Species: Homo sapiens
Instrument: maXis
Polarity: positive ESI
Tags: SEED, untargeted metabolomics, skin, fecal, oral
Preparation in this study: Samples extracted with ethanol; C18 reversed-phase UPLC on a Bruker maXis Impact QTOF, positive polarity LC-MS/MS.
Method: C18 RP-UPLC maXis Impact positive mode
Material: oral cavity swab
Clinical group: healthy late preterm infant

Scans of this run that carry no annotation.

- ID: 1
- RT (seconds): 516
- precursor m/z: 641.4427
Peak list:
[641.4448,100]
[325.2025,9]
[337.1095,7]
[117.0906,4]
[338.1157,3]
[505.3395,3]
[175.1348,2]
[313.2003,2]
[186.1298,2]
[639.3943,2]
[297.2832,2]
[389.2586,2]
[233.1782,2]
[326.2077,2]
[563.3733,2]
[639.3504,1]
[638.3588,1]
[638.9300,1]

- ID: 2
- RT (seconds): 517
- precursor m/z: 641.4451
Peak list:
[641.4431,100]
[325.2042,8]
[337.1093,6]
[338.1120,3]
[447.2993,3]
[175.1344,2]
[621.4321,2]
[563.3870,2]
[505.3370,2]
[117.0929,2]
[389.2600,2]
[303.1435,1]
[81.0324,1]
[638.4378,1]
[326.2055,1]
[99.0820,1]
[305.1582,1]
[157.1037,1]

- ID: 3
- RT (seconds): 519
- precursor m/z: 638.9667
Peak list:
[325.2013,100]
[117.0924,65]
[337.1104,60]
[447.2962,41]
[563.3885,38]
[389.2535,33]
[175.1319,27]
[621.4199,26]
[338.1139,25]
[233.1769,20]
[505.3438,20]
[291.2186,19]
[115.0775,15]
[637.3713,15]
[506.3531,15]
[303.1484,14]
[337.0612,14]
[313.2000,14]

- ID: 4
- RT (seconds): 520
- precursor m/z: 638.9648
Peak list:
[337.1079,100]
[325.2003,81]
[233.1814,34]
[117.0912,32]
[115.0776,27]
[447.2982,27]
[637.3699,23]
[635.4702,22]
[338.1041,21]
[326.2096,19]
[505.3335,18]
[99.0797,18]
[199.1357,17]
[621.4221,16]
[297.2814,15]

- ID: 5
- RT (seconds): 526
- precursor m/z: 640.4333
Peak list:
[640.4351,100]
[337.1098,26]
[325.2024,19]
[637.3542,5]
[325.1542,5]
[115.0778,5]
[326.2040,4]

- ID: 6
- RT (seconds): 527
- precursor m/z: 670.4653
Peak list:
[670.4636,100]
[337.1118,5]
[667.5194,4]
[389.2518,4]
[447.2942,4]
[365.1389,3]
[117.0926,3]

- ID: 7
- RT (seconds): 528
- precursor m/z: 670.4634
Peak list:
[670.4647,100]
[365.1394,4]
[117.0921,3]
[157.1052,3]
[337.1120,3]
[325.2019,2]
[233.1755,2]
[389.2568,2]
[175.1366,2]
[338.1078,2]
[186.1258,1]
[668.4860,1]
[667.5162,1]
[668.7812,1]
[667.3879,1]

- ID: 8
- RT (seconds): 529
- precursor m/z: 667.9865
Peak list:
[117.0922,100]
[365.1406,85]
[337.1076,83]
[505.3349,74]
[175.1352,55]
[389.2554,54]
[233.1778,52]
[157.1045,48]
[447.2994,47]
[563.3798,44]
[621.4348,41]
[371.2479,39]
[665.4939,31]
[665.4391,30]
[338.1117,28]
[186.1297,25]
[283.2735,24]

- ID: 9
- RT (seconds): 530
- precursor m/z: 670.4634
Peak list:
[670.4641,100]
[117.0924,4]
[175.1351,3]
[447.2984,3]
[407.2057,3]
[365.1397,2]
[186.1252,2]
[505.3355,2]
[331.2095,2]
[389.2574,2]
[563.3815,2]
[337.1078,1]
[667.5175,1]
[157.1034,1]
[621.4292,1]
[313.2021,1]
[325.2003,1]
[667.4584,1]

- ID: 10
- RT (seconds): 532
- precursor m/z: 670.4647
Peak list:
[670.4639,100]
[407.2110,5]
[505.3352,3]
[621.4288,2]
[117.0929,2]
[233.1776,2]
[563.3857,2]
[186.1264,2]
[175.1329,2]
[365.1448,2]
[313.2024,2]
[389.2565,2]
[337.1077,1]
[447.3043,1]
[622.4239,1]
[115.0758,1]
[99.0807,1]
[408.2137,1]

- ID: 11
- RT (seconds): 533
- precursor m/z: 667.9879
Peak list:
[115.0769,100]
[117.0913,60]
[337.1055,60]
[365.1364,58]
[389.2546,56]
[447.2932,54]
[505.3412,53]
[621.4260,43]
[666.4692,40]
[338.1137,39]
[157.1052,35]
[325.2035,34]
[175.1373,33]
[108.0842,29]
[99.0789,29]
[665.4170,28]
[387.2347,27]
[407.2149,27]

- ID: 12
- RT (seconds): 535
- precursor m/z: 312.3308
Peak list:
[149.0614,100]
[312.3301,58]
[105.0343,33]
[88.0763,13]
[310.3076,5]

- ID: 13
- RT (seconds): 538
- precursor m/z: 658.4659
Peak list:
[655.4417,100]
[655.9404,53]
[656.4451,35]
[115.0764,27]
[387.2392,14]
[337.1115,14]
[305.1570,9]
[117.0912,8]
[97.0648,7]
[503.3186,7]
[656.9387,7]
[311.1868,6]

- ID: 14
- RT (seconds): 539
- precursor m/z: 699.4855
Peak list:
[699.4850,100]
[337.1061,5]
[117.0916,5]
[175.1341,4]
[186.1277,3]
[621.4243,3]
[447.3017,2]
[311.2994,2]
[157.1041,2]
[697.4643,2]
[563.3826,2]
[331.2185,2]
[505.3358,2]
[389.2523,2]
[564.3810,2]

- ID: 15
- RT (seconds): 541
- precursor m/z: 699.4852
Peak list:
[699.4861,100]
[175.1342,4]
[447.2975,3]
[389.2524,3]
[117.0924,3]
[505.3389,3]
[337.1074,2]
[563.3859,2]
[186.1257,2]
[679.4626,2]
[313.2021,1]
[680.4761,1]
[621.4205,1]
[506.3374,1]
[157.1204,1]
[390.2658,1]
[696.4831,1]
[157.1075,1]

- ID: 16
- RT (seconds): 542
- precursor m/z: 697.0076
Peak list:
[117.0915,100]
[175.1344,80]
[389.2557,78]
[447.2979,76]
[233.1760,69]
[337.1061,54]
[505.3390,49]
[563.3805,47]
[157.1052,46]
[186.1272,44]
[679.4637,44]
[215.1487,41]
[695.4928,38]
[621.4227,37]
[331.2139,35]
[99.0799,34]
[448.3188,29]
[255.1627,28]

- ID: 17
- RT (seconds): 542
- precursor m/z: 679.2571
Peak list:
[365.1393,100]
[337.1076,43]
[366.1429,25]
[338.1117,10]
[117.0919,4]
[367.1441,3]

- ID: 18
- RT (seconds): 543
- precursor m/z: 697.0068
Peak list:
[447.2975,100]
[175.1330,88]
[117.0927,85]
[505.3454,64]
[389.2594,63]
[679.4694,63]
[186.1247,47]
[157.1072,43]
[233.1761,40]
[337.1089,39]
[621.4214,38]
[448.2957,35]
[331.2151,34]
[563.3842,34]
[694.4564,32]
[313.2016,29]
[693.4559,28]
[622.4294,27]

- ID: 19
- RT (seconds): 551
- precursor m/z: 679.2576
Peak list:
[365.1395,100]
[337.1077,46]
[366.1436,20]
[338.1106,9]
[367.1442,4]

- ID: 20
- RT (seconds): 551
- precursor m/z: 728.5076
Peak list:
[728.5062,100]
[725.8416,30]
[725.5021,26]
[726.1773,24]
[726.5074,12]
[337.1122,7]
[175.1343,7]
[726.8481,5]
[724.9772,5]
[117.0921,4]
[505.3394,4]
[447.2956,4]
[186.1252,3]
[621.4207,3]
[563.3757,3]
[725.9747,2]
[389.2493,2]
[233.1777,2]

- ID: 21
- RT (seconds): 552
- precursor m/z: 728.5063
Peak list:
[728.5046,100]
[725.8420,17]
[726.1757,15]
[725.5039,13]
[726.5032,6]
[447.2968,4]
[117.0923,3]
[175.1341,3]
[505.3456,3]
[726.8426,3]
[389.2562,3]
[331.2151,3]
[621.4167,2]
[563.3803,2]
[679.4675,2]
[724.9734,2]
[157.1041,2]
[337.1037,2]

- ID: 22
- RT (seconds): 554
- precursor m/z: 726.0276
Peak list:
[117.0915,100]
[186.1249,65]
[175.1338,64]
[389.2522,61]
[447.2992,57]
[505.3389,53]
[563.3789,51]
[723.3954,46]
[233.1767,38]
[724.4034,36]
[337.1049,33]
[157.1053,33]
[621.4261,32]
[157.1257,25]
[99.0814,23]
[679.4674,23]
[313.2029,21]
[724.4794,21]

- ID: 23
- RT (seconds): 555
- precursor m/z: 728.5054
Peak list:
[728.5053,100]
[725.8392,11]
[725.5084,10]
[726.1771,10]
[726.5085,4]
[117.0919,4]
[447.2964,3]
[337.1066,3]
[563.3820,3]
[505.3385,3]
[389.2547,3]
[621.4211,2]
[186.1271,2]
[175.1343,2]
[679.4684,2]
[331.2137,2]
[726.8392,2]
[115.0762,1]

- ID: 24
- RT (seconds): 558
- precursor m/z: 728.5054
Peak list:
[728.5063,100]
[725.8400,19]
[725.5071,16]
[726.1729,13]
[726.5087,6]
[337.1080,5]
[505.3368,4]
[117.0915,4]
[447.2958,3]
[563.3763,3]
[726.8377,3]
[115.0769,2]
[621.4246,2]
[175.1351,2]
[679.4678,2]
[186.1270,2]
[157.1231,2]
[389.2588,2]

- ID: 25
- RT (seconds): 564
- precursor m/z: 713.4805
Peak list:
[713.4813,100]
[117.0913,8]
[447.2964,8]
[87.0442,7]
[108.0863,7]
[175.1355,6]
[337.1081,6]
[157.1237,6]
[389.2480,5]
[505.3445,5]
[563.3882,5]
[621.4272,5]
[679.4669,4]
[137.1110,4]
[99.0803,4]
[115.0758,4]
[186.1276,3]
[438.2944,3]

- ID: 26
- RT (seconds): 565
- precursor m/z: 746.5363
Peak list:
[117.0916,100]
[175.1340,65]
[447.2950,59]
[505.3396,58]
[621.4252,49]
[389.2546,42]
[563.3821,38]
[233.1781,32]
[679.4623,28]
[157.1232,28]
[737.5104,26]
[313.2025,26]
[331.2122,24]
[448.3007,22]
[115.0744,22]
[564.3843,19]
[186.1284,19]
[99.0813,19]

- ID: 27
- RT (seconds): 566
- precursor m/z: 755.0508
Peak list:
[389.2544,100]
[117.0927,94]
[447.2990,93]
[186.1266,88]
[563.3752,88]
[505.3416,81]
[233.1763,76]
[621.4221,74]
[175.1331,70]
[679.4698,59]
[157.1061,56]
[157.1239,40]
[737.5022,39]
[215.1474,32]
[337.1075,30]
[506.3469,27]
[313.2027,26]
[99.0828,26]

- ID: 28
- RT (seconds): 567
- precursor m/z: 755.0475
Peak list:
[447.2964,100]
[563.3801,89]
[389.2541,85]
[505.3404,78]
[186.1252,73]
[117.0911,71]
[233.1765,65]
[621.4254,58]
[175.1340,55]
[679.4706,49]
[157.1067,49]
[157.1225,48]
[115.0765,36]
[737.5071,35]
[564.3843,32]
[331.2126,32]
[215.1490,32]
[390.2534,29]

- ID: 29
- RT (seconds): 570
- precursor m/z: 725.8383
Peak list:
[725.8375,100]
[409.2721,8]
[438.2940,8]
[117.0916,7]
[438.7935,6]
[496.3312,6]
[467.3125,6]
[447.2936,6]
[563.3781,5]
[525.3568,5]
[679.4647,5]
[337.1018,4]
[505.3329,4]
[621.4283,4]
[389.2498,3]
[409.7746,3]
[186.1246,3]
[175.1326,2]

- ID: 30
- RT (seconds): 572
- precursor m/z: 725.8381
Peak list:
[725.8407,100]
[496.3341,7]
[467.3153,6]
[409.2688,6]
[438.2958,5]
[679.4584,5]
[563.3867,5]
[447.2977,5]
[175.1350,5]
[467.8114,4]
[496.8340,4]
[554.3773,4]
[233.1781,4]
[337.1060,4]
[525.3615,4]
[351.2264,4]
[621.4197,4]
[117.0916,3]

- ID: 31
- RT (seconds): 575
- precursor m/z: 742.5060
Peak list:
[742.5026,100]
[87.0450,5]
[337.1055,4]
[737.5161,4]
[505.3443,4]
[115.0758,3]
[563.3807,3]
[447.2964,3]
[680.4734,3]
[621.4251,3]
[365.1393,2]
[389.2562,2]
[157.1232,2]
[417.2516,2]
[341.1959,2]
[175.1377,2]
[200.1239,2]
[720.5014,2]

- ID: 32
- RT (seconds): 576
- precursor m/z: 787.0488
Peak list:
[787.0503,100]
[447.2992,5]
[337.1075,5]
[563.3810,4]
[117.0922,4]
[785.5428,4]
[505.3351,4]
[621.4233,3]
[737.5104,3]
[186.1252,3]
[389.2566,3]
[175.1347,3]
[184.0741,3]
[313.1990,2]
[157.1049,2]
[679.4736,2]
[215.1494,2]
[233.1755,2]

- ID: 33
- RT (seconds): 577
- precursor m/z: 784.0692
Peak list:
[117.0915,100]
[505.3395,100]
[447.2969,94]
[621.4209,90]
[563.3824,88]
[389.2525,80]
[186.1264,77]
[175.1341,74]
[737.5027,67]
[679.4670,63]
[215.1488,47]
[157.1044,45]
[331.2146,42]
[233.1751,40]
[337.1084,39]
[157.1226,37]
[99.0805,29]
[564.3840,21]

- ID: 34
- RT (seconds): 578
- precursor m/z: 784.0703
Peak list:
[447.2966,100]
[117.0917,96]
[505.3402,89]
[563.3829,72]
[175.1334,65]
[679.4619,62]
[389.2551,59]
[621.4201,50]
[737.5103,46]
[233.1774,43]
[215.1470,39]
[331.2124,37]
[186.1245,36]
[564.3846,34]
[157.1251,28]
[157.1056,27]
[506.3425,27]
[99.0809,26]

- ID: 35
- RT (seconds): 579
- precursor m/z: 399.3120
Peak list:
[399.3116,100]
[115.9641,12]
[117.9609,9]
[379.3195,6]

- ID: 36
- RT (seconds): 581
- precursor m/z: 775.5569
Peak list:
[447.2981,100]
[117.0924,93]
[505.3402,77]
[563.3804,68]
[175.1334,65]
[389.2541,63]
[115.0756,61]
[621.4221,50]
[679.4624,48]
[737.5078,48]
[233.1763,44]
[157.1235,43]
[186.1251,40]
[772.0299,35]
[99.0814,32]
[506.3440,30]
[313.2001,29]
[331.2104,29]

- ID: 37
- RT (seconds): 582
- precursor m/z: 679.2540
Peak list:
[365.1390,100]
[337.1067,47]
[366.1423,21]
[338.1100,8]
[367.1443,3]

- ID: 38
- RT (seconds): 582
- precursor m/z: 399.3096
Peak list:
[399.3114,100]
[115.9656,15]
[133.9766,6]
[117.9634,5]
[338.1062,5]

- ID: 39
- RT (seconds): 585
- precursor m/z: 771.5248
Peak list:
[771.5236,100]
[115.0764,8]
[117.0900,6]
[447.2923,5]
[387.2381,5]
[621.4190,5]
[563.3788,5]
[87.0433,5]
[679.4650,4]
[175.1335,3]
[389.2572,3]
[505.3375,3]
[749.0115,2]
[331.2090,2]
[99.0785,2]
[157.1240,2]
[503.3216,2]
[81.0313,2]

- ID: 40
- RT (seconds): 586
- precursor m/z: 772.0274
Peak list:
[772.0258,100]
[748.5151,7]
[337.1039,6]
[87.0441,5]
[389.2536,5]
[770.5246,5]
[117.0918,5]
[447.2926,5]
[115.0749,5]
[157.1245,4]
[200.1219,4]
[679.4527,4]
[99.0785,3]
[475.2940,3]
[175.1338,3]
[621.4211,3]
[331.2159,3]
[563.3734,2]

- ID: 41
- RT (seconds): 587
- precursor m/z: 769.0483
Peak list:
[337.1080,100]
[117.0925,61]
[417.2482,48]
[175.1315,42]
[203.1325,37]
[99.0806,34]
[533.3311,32]
[766.4960,30]

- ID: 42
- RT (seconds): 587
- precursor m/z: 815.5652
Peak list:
[815.5693,100]
[117.0916,6]
[186.1263,5]
[447.2937,5]
[389.2546,5]
[505.3355,5]
[737.5115,5]
[337.1092,5]
[563.3793,4]
[621.4211,3]
[175.1331,3]
[679.4720,3]
[244.1688,3]
[795.5505,3]
[233.1779,2]
[331.2135,2]
[115.0767,2]
[157.1227,2]

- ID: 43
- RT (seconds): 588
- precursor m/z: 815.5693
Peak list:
[815.5685,100]
[505.3371,6]
[117.0912,5]
[563.3821,5]
[621.4211,5]
[337.1086,5]
[447.2988,5]
[175.1347,4]
[186.1257,4]
[389.2548,4]
[157.1042,2]
[795.5477,2]
[679.4550,2]
[331.2148,2]
[233.1735,2]
[99.0808,2]
[564.3759,2]
[737.5047,1]

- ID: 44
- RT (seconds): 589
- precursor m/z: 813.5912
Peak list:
[117.0905,100]
[563.3816,84]
[233.1770,70]
[679.4635,68]
[447.2944,67]
[621.4215,67]
[175.1353,65]
[505.3407,61]
[337.1071,60]
[157.1040,56]
[186.1223,51]
[737.5107,43]
[115.0745,43]
[389.2540,42]
[157.1226,34]
[622.4205,33]
[215.1507,28]
[244.1675,25]

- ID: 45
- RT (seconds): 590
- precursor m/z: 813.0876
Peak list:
[447.2935,100]
[117.0920,98]
[563.3817,75]
[621.4247,71]
[175.1343,67]
[679.4714,66]
[505.3360,64]
[389.2541,53]
[186.1268,49]
[233.1792,43]
[215.1448,42]
[737.5107,39]
[331.2097,38]
[157.1254,37]
[564.3897,34]
[795.5525,29]
[313.2018,27]
[680.4658,26]

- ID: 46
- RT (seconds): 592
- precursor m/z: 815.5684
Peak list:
[815.5681,100]
[563.3843,5]
[505.3415,5]
[679.4655,5]
[447.2962,5]
[621.4236,4]
[389.2542,4]
[175.1349,4]
[117.0911,4]
[157.1050,3]
[737.5065,3]
[186.1272,3]
[215.1477,2]
[331.2106,2]
[233.1762,2]
[99.0805,2]
[157.1228,2]
[337.1040,2]

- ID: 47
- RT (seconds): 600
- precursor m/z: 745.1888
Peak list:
[745.1833,100]
[438.2866,11]
[389.2547,9]
[175.1333,9]
[505.3414,9]
[496.3302,9]
[117.0902,8]
[438.7924,7]
[467.3213,6]
[737.5070,6]
[157.1028,6]
[337.1068,6]
[447.2964,6]
[467.8161,5]
[380.2524,5]
[621.4147,5]
[680.4614,5]
[679.4619,5]

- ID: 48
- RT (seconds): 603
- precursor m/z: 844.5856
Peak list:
[844.5879,100]
[447.2953,6]
[505.3361,5]
[621.4269,5]
[563.3781,5]
[117.0908,4]
[186.1254,4]
[679.4639,4]
[737.5048,4]
[215.1451,4]
[175.1344,3]
[337.1071,3]
[99.0804,3]
[389.2507,3]
[795.5547,3]
[157.1243,3]
[157.1045,2]
[233.1739,2]

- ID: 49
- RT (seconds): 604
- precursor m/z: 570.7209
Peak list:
[570.7221,100]
[337.1057,10]
[203.0932,10]
[174.0726,8]
[447.3009,7]
[505.3370,6]
[191.0240,6]
[249.0608,5]
[183.0795,5]
[175.0680,5]
[481.2260,5]
[251.0645,4]
[539.2737,4]
[232.1130,4]
[563.3804,4]
[155.0764,4]

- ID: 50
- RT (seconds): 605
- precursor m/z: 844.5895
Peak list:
[844.5892,100]
[679.4631,6]
[447.2964,5]
[621.4243,5]
[175.1342,4]
[389.2564,4]
[505.3385,4]
[186.1264,4]
[795.5460,3]
[563.3782,3]
[157.1230,3]
[737.5167,3]
[117.0908,3]
[99.0817,2]
[233.1773,2]
[331.2117,2]
[564.3911,2]
[115.0751,2]

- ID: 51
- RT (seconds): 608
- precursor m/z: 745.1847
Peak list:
[745.1850,100]
[496.3390,9]
[409.2677,8]
[447.2943,7]
[525.3568,7]
[467.8146,7]
[467.3191,7]
[496.8313,7]
[438.2898,6]
[380.2505,6]
[389.2557,6]
[157.1042,5]
[737.5017,5]
[563.3762,5]
[117.0917,4]
[351.2302,4]
[468.3197,4]
[679.4578,4]

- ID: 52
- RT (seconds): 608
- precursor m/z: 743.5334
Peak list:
[525.3600,100]
[438.2928,89]
[467.3030,84]
[409.2699,82]
[554.3771,82]
[505.3332,82]
[447.2990,80]
[737.5054,77]
[496.3375,75]
[117.0890,74]
[389.2501,73]
[496.8371,72]
[99.0812,71]
[621.4266,69]
[233.1770,66]
[380.2513,66]
[563.3756,63]
[186.1245,55]

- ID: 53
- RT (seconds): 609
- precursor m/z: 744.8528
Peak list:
[744.8513,100]
[438.2897,15]
[409.2758,13]
[467.3132,11]
[337.1096,9]
[737.5153,9]
[496.3312,8]
[447.2993,8]
[117.0923,7]
[175.1346,7]
[505.3369,7]
[525.3524,7]
[679.4630,7]
[380.2463,7]
[389.2529,7]
[186.1238,6]
[563.3718,6]
[115.0745,6]

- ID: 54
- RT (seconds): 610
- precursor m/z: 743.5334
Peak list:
[737.5089,100]
[679.4611,91]
[117.0901,90]
[447.3004,77]
[496.3272,75]
[621.4219,75]
[99.0807,73]
[389.2537,70]
[583.4015,67]
[438.2889,65]
[496.8366,64]
[409.2722,63]
[563.3791,63]
[525.8607,61]
[554.3752,60]
[157.1054,59]
[175.1342,59]
[157.1224,57]

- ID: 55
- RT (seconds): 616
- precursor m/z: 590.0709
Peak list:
[590.0683,100]
[174.0726,7]
[505.3343,6]
[447.2939,6]
[249.0670,5]
[409.2692,5]
[203.0950,4]
[247.0506,4]
[365.1467,4]
[261.1404,4]
[563.3822,4]
[233.1178,4]
[232.1147,3]
[313.1982,3]
[389.2494,3]
[438.2926,3]
[307.1046,3]
[117.0904,3]

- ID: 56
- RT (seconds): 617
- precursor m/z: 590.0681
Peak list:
[590.0690,100]
[174.0734,6]
[249.0640,6]
[563.3784,5]
[232.1150,4]
[447.2957,4]
[505.3342,4]
[155.0821,3]
[389.2566,3]
[438.2872,2]
[209.0329,2]
[175.0718,2]
[307.0994,2]
[247.0496,2]
[175.1338,2]
[203.0932,2]
[337.1040,2]
[481.2352,2]

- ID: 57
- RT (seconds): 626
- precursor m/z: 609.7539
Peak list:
[609.7526,100]
[447.2961,9]
[438.2858,6]
[365.1443,6]
[409.2704,5]
[117.0906,5]
[563.3795,5]
[438.7979,5]
[389.2521,5]
[505.3349,5]
[380.2464,4]
[204.0931,4]
[175.1356,4]
[174.0728,4]
[608.0742,4]
[467.3119,3]
[175.0717,3]
[496.3347,3]

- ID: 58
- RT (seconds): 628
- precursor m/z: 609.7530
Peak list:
[609.7521,100]
[447.2958,6]
[505.3399,5]
[563.3784,5]
[313.1982,5]
[389.2531,5]
[174.0742,4]
[438.2938,4]
[203.0936,4]
[467.3117,4]
[117.0898,3]
[380.2487,3]
[331.2117,3]
[232.1171,3]
[506.3429,3]
[564.3885,3]
[157.1230,2]
[249.0633,2]

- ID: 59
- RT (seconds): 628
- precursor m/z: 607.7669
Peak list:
[447.2927,100]
[232.1136,94]
[563.3782,80]
[505.3367,80]
[389.2516,76]
[409.2705,64]
[380.2464,59]
[203.0929,48]
[117.0919,43]
[506.3389,41]
[155.0784,40]
[351.2309,38]
[249.0624,36]
[467.3124,34]
[371.2423,32]
[115.0744,32]
[445.2812,31]
[204.0910,30]

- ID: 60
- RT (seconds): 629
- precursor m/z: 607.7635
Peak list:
[389.2547,100]
[447.2952,73]
[496.3329,71]
[563.3821,62]
[117.0924,59]
[505.3346,59]
[467.3128,48]
[438.2909,46]
[175.1348,45]
[232.1148,44]
[409.2665,44]
[380.2472,41]
[174.0735,38]
[313.2019,34]
[351.2288,32]
[203.0944,30]
[331.2115,30]
[380.7546,29]
